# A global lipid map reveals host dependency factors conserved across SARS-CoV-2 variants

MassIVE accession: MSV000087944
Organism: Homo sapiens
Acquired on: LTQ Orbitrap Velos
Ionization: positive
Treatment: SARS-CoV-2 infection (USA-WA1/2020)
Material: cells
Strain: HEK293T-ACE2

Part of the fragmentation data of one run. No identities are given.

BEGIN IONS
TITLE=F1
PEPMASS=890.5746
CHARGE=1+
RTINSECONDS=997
633.438 100
832.468 42
266.070 40
705.601 31
258.139 23
625.586 23
872.775 19
789.622 18
689.896 16
476.379 16
872.027 13
628.613 12
350.382 12
827.507 12
797.496 11
522.354 11
423.253 10
745.671 10
530.401 10
578.539 10
792.805 10
607.502 9
END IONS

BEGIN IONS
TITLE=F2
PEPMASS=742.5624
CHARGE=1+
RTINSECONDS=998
184.024 100
570.653 27
601.709 10
683.525 8
560.332 6
684.507 6
372.303 4
636.633 4
724.553 4
593.595 3
563.552 3
508.283 3
716.112 3
725.373 3
END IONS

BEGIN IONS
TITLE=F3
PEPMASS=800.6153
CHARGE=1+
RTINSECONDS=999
615.517 100
741.320 70
570.642 45
571.655 38
713.550 34
783.614 20
782.443 20
231.036 19
617.184 18
184.044 18
283.151 17
659.523 12
613.608 10
311.314 10
712.559 8
503.516 8
722.688 8
569.886 8
627.594 8
496.395 8
601.527 7
633.374 6
END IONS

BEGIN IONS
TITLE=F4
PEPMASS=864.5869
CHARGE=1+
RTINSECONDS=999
679.599 100
607.551 30
258.080 19
846.554 16
763.530 16
678.622 14
737.599 9
806.512 9
324.259 9
568.272 7
821.038 5
330.687 5
677.602 5
341.176 5
465.464 5
423.362 5
674.487 4
255.140 4
424.275 4
566.537 4
847.659 4
599.796 4
END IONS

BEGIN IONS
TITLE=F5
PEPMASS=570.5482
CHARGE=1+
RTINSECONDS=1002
272.286 100
225.134 53
273.251 43
254.228 20
226.225 18
134.969 12
328.262 12
497.508 9
255.231 8
496.493 8
329.343 8
121.107 6
149.076 6
207.176 5
123.046 5
151.059 5
137.086 5
135.999 5
158.124 4
153.082 3
END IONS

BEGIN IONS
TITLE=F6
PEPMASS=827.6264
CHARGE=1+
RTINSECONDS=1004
570.595 100
768.496 60
258.106 58
767.508 45
726.664 24
571.609 14
644.483 8
643.385 5
769.245 5
809.828 4
184.038 4
776.103 4
522.409 3
733.611 3
END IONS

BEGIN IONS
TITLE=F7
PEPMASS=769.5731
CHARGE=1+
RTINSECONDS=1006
227.172 100
361.227 68
584.533 44
362.160 43
671.513 33
184.046 26
751.570 24
310.214 22
255.242 15
311.306 15
570.584 14
647.414 11
628.584 11
523.759 10
504.297 10
586.545 9
185.047 9
228.082 9
734.692 8
408.371 8
738.335 8
535.393 8
END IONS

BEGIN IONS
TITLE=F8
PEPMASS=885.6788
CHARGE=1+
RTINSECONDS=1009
625.590 100
700.712 48
868.488 34
282.967 25
867.571 23
825.203 21
716.884 18
876.670 13
481.990 13
699.892 13
850.321 13
787.646 11
619.015 11
601.333 10
800.501 10
624.678 10
623.612 9
827.713 8
579.282 8
437.178 8
188.232 8
642.606 8
END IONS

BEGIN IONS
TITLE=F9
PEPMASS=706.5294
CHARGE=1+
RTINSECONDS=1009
184.074 100
185.078 28
186.078 12
END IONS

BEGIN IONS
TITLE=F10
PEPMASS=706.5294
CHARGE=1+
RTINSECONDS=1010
184.025 100
184.991 32
186.008 15
688.593 5
END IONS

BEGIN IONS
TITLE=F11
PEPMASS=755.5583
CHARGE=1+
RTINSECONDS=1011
184.074 100
185.078 14
570.548 11
END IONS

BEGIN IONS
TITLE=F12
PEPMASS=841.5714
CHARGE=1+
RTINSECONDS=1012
450.823 100
823.741 76
530.356 63
184.046 50
782.915 46
684.336 40
370.438 38
747.727 38
751.517 32
760.605 30
765.674 26
574.835 24
718.063 23
515.577 23
628.620 19
489.446 18
676.229 18
656.628 17
729.059 17
476.347 16
674.385 16
826.496 15
END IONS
